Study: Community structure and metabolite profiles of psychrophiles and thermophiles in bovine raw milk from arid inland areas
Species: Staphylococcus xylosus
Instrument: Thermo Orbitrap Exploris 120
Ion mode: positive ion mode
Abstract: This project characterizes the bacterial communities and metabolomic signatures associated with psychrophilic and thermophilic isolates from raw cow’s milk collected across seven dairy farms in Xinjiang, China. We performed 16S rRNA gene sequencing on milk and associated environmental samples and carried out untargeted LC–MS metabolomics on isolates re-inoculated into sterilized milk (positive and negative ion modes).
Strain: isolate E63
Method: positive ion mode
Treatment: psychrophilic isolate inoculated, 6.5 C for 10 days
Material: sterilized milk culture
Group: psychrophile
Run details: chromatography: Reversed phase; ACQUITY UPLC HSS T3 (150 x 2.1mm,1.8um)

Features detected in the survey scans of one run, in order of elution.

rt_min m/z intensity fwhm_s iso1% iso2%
5.97 354.2637 4.9e4 2 - -
5.97 812.6149 4.6e4 7 - -
5.97 766.3859 4.4e4 1 - -
5.98 588.4324 8.5e4 2 - -
5.98 400.3792 6.0e4 2 - -
5.98 397.2013 5.0e4 3 - -
5.98 546.8392 4.3e4 3 - -
5.98 186.1854 1.2e5 3 - -
5.98 352.3215 6.2e4 6 - -
5.98 429.3736 4.5e4 6 - -
5.99 344.3526 2.0e5 3 23 -
5.99 544.4063 8.0e4 3 - -
5.99 510.3086 7.8e4 2 - -
5.99 105.0336 5.0e4 3 - -
5.99 291.1950 4.4e4 6 - -
5.99 193.0862 2.7e5 3 - -
5.99 248.1073 9.1e4 7 - -
5.99 410.3252 8.7e4 3 - -
5.99 161.0599 7.7e4 2 - -
5.99 284.3316 6.3e4 6 - -
5.99 583.2517 4.5e4 1 - -
6.00 234.1624 1.4e5 2 - -
6.00 448.3351 1.0e5 4 - -
6.00 500.3800 8.8e4 3 - -
6.00 290.2847 7.7e4 5 - -
6.00 537.2459 4.9e4 2 - -
6.00 271.2273 4.7e4 3 - -
6.00 235.1332 2.1e5 4 - -
6.00 388.3428 1.6e5 3 - -
6.00 456.3540 1.2e5 2 - -
6.00 180.1385 5.8e4 2 - -
6.00 795.6467 5.3e4 5 - -
6.00 721.4276 5.0e4 2 - -
6.00 292.2258 4.7e4 8 - -
6.01 312.3267 2.9e5 23 - -
6.01 257.1153 1.6e5 3 - -
6.01 398.3269 1.4e5 3 67 -
6.01 285.2042 8.7e4 3 - -
6.01 412.3282 6.9e4 2 - -
6.01 352.3580 5.3e4 17 - -
6.01 307.2257 5.2e4 7 - -
6.01 533.2884 1.8e5 3 33 -
6.01 140.0683 1.5e5 18 - -
6.01 511.3062 1.3e5 3 31 -
6.01 282.3160 9.0e4 3 - -
6.01 112.5199 8.5e4 10 - -
6.01 269.1654 7.8e4 2 - -
6.01 448.8372 7.2e4 3 - -
6.01 372.3108 5.9e4 2 - -
6.01 518.3768 5.3e4 16 - -
6.01 270.2433 5.1e4 7 - -
6.01 540.4113 4.6e4 6 - -
6.01 375.3458 4.4e4 6 - -
6.02 426.3223 1.9e5 3 50 -
6.02 219.1747 1.3e5 3 - -
6.02 715.4757 1.2e5 2 45 -
6.02 197.1539 5.9e4 4 - -
6.02 375.2533 5.9e4 7 - -
6.02 263.2222 5.2e4 1 - -
6.02 278.2483 4.5e4 3 - -
6.02 402.3587 2.8e5 3 36 -
6.02 737.4578 2.2e5 2 64 -
6.02 344.2800 1.4e5 3 - -
6.02 260.1074 7.7e4 7 - -
6.02 320.2587 6.8e4 5 - -
6.02 330.2495 5.9e4 3 - -
6.02 330.5010 5.0e4 4 - -
6.02 686.4130 4.7e4 4 - -
6.02 715.4303 4.4e4 2 - -
6.03 111.5220 2.0e5 14 - -
6.03 355.0706 9.6e4 3 - -
6.03 300.2902 8.6e4 6 - -
6.03 283.1462 8.4e4 2 - -
6.03 334.3112 7.8e4 3 - -
6.03 282.1857 6.7e4 3 - -
6.03 677.5007 4.9e4 11 - -
6.03 772.5858 4.3e4 3 - -
6.03 268.3004 9.4e4 3 - -
6.03 395.1691 6.0e4 1 - -
6.03 270.2797 5.1e4 3 - -
6.03 685.4775 4.3e4 4 - -
6.04 749.5253 1.0e5 3 56 -
6.04 143.0341 4.6e4 6 - -
6.04 342.3371 4.3e4 4 - -
6.04 561.4887 4.3e4 5 - -
6.04 483.2021 6.7e4 3 - -
6.05 432.2386 1.3e5 3 - -
6.05 341.1575 1.0e5 2 - -
6.05 637.2631 9.0e4 2 - -
6.05 314.3425 6.3e4 5 - -
6.05 361.1053 6.3e4 3 - -
6.05 409.3839 4.9e4 5 - -
6.05 345.3563 4.7e4 2 - -
6.05 244.2275 2.1e5 3 - -
6.05 129.1276 1.6e5 3 - -
6.05 339.1233 8.5e4 3 - -
6.05 539.1648 6.9e4 15 - -
6.05 209.0966 6.1e4 6 - -
6.05 334.2748 5.4e4 5 - -
6.06 258.2795 1.2e5 10 - -
6.06 497.2177 5.8e4 3 - -
6.06 129.0660 5.3e4 9 - -
6.06 542.4268 5.3e4 3 - -
6.06 408.3319 4.7e4 1 - -
6.06 526.2934 4.4e4 4 - -
6.06 358.3687 8.4e4 5 - -
6.06 298.3473 8.1e4 3 - -
6.06 265.1803 6.3e4 5 - -
6.06 199.1696 5.2e4 4 - -
6.06 329.0058 4.7e4 5 - -
6.06 354.3010 3.5e5 4 47 -
6.06 203.1434 9.5e4 2 - -
6.06 760.2218 7.7e4 12 - -
6.06 337.2364 5.8e4 5 - -
6.06 615.4923 5.1e4 6 - -
6.06 103.9558 4.4e4 14 - -
6.06 104.1071 4.3e4 5 - -
6.06 540.4478 4.3e4 4 - -
6.07 659.4446 9.8e4 4 - -
6.07 324.2516 7.2e4 5 - -
6.07 340.3943 5.6e4 7 - -
6.07 374.3424 1.2e5 24 - -
6.07 418.2442 6.2e4 5 - -
6.07 300.3269 5.5e4 2 - -
6.07 110.0085 5.4e4 4 - -
6.07 521.1385 4.7e4 5 - -
6.07 512.4166 4.6e4 5 - -
6.07 310.3111 4.3e4 10 - -
6.08 242.1544 9.1e4 13 - -
6.08 533.3601 6.0e4 4 - -
6.08 305.2097 5.6e4 3 - -
6.08 713.2356 5.3e4 8 - -
6.08 286.2746 5.1e4 3 - -
6.08 332.0960 5.0e4 3 - -
6.08 309.1127 1.0e5 2 - -
6.08 331.0948 5.8e4 2 - -
6.08 197.0965 4.4e4 3 - -
6.09 227.2010 2.6e5 2 - -
6.09 249.1830 2.0e5 3 - -
6.09 707.3923 1.9e5 24 - -
6.09 637.4648 1.5e5 4 41 -
6.09 315.1211 1.0e5 3 - -
6.09 266.1543 7.7e4 18 - -
6.09 264.1387 7.1e4 10 - -
6.09 478.2939 7.0e4 6 - -
6.09 218.1542 6.4e4 3 - -
6.09 237.1854 5.0e4 3 - -
6.09 343.2862 4.4e4 2 - -
6.10 829.3475 2.0e5 2 30 -
6.10 245.0481 1.1e5 2 - -
6.10 283.2635 9.3e4 21 - -
6.10 824.3922 9.3e4 2 - -
6.10 342.3738 7.0e4 11 - -
6.10 191.1798 6.9e4 6 - -
6.10 474.3224 5.0e4 2 - -
6.10 496.3409 4.8e4 5 - -
6.10 338.3632 4.8e4 2 - -
6.10 255.2322 4.5e4 2 - -
6.10 330.3009 2.7e5 3 21 -
6.10 502.2936 1.3e5 5 32 -
6.10 306.2433 1.1e5 2 - -
6.10 771.5153 5.7e4 12 - -
6.10 328.3579 4.6e4 2 - -
6.10 785.5882 4.6e4 8 - -
6.10 478.3223 2.1e5 2 28 -
6.10 423.1996 9.9e4 5 - -
6.10 372.3478 9.9e4 4 - -
6.10 341.1950 5.7e4 2 - -
6.10 445.3682 5.4e4 2 - -
6.10 789.6756 5.3e4 12 - -
6.10 274.1229 5.0e4 2 - -
6.10 791.6346 4.9e4 3 - -
6.10 817.7072 4.4e4 2 - -
6.10 694.5293 4.4e4 6 - -
6.11 518.4063 3.4e5 2 34 -
6.11 123.0806 1.6e5 3 - -
6.11 473.3188 1.2e5 48 - -
6.11 121.0285 1.1e5 3 - -
6.11 449.3721 1.0e5 1 - -
6.11 498.4005 6.5e4 10 - -
6.11 813.2812 6.0e4 2 - -
6.11 851.5484 5.8e4 6 - -
6.11 845.5428 5.4e4 5 - -
6.11 772.5852 5.3e4 4 - -
6.11 431.3526 4.7e4 4 - -
6.11 547.4932 4.6e4 5 - -
6.11 284.3317 4.2e5 4 18 -
6.11 252.1388 1.4e5 7 - -
6.11 381.1317 9.1e4 2 - -
6.11 409.3115 7.7e4 13 - -
6.11 835.6681 7.1e4 13 - -
6.11 712.4925 6.1e4 5 - -
6.11 291.1945 4.9e4 2 - -
6.11 429.3735 4.7e4 6 - -
6.11 417.2414 4.3e4 2 - -
6.11 908.5388 4.3e4 5 - -
6.12 318.0988 3.1e5 3 23 -
6.12 446.4210 9.9e4 3 - -
6.12 361.0714 6.8e4 2 - -
6.12 211.0757 7.0e4 5 - -
